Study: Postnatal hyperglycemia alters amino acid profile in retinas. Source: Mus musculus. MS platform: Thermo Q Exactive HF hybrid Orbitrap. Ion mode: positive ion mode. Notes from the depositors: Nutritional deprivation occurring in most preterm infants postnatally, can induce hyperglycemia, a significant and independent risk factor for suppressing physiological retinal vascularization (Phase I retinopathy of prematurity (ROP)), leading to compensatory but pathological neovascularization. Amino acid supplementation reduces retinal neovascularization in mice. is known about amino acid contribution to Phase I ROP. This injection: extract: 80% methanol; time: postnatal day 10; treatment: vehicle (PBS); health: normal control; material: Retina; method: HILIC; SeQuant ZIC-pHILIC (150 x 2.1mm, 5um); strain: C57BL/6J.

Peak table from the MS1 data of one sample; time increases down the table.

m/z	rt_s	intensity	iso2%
808.1462	517	3.7e4	-
255.1195	519	4.4e5	-
110.0352	519	1.9e5	-
81.0454	519	1.6e5	-
326.0846	519	1.4e5	-
385.1260	519	1.3e5	-
347.0695	519	1.2e5	-
155.0100	519	1.2e5	-
560.1200	519	1.1e5	-
299.1458	519	9.5e4	-
304.1027	519	8.9e4	-
430.1565	519	7.2e4	-
192.0103	519	4.6e4	-
454.1552	519	4.6e4	-
151.5391	519	4.2e4	-
152.5764	519	3.8e4	-
74.0243	519	3.5e4	-
197.1142	520	3.5e5	-
104.0908	520	1.9e5	-
218.0022	520	8.7e4	-
188.1277	520	4.5e4	-
135.0301	523	3.6e5	-
341.0615	523	1.3e5	-
105.0680	523	1.1e5	-
203.1387	523	8.2e4	-
203.1022	523	6.8e4	-
198.1233	523	5.9e4	-
363.1440	523	5.6e4	-
395.1284	524	7.5e4	-
218.1213	524	7.0e4	-
196.0966	524	4.9e4	-
174.9974	524	4.8e4	-
152.0234	525	4.0e5	-
128.9536	525	1.2e5	-
168.0653	525	3.5e4	-
129.1023	527	2.5e5	-
759.2293	527	1.4e5	-
191.0156	527	4.3e4	-
275.1490	528	7.5e4	-
292.6058	528	5.1e4	-
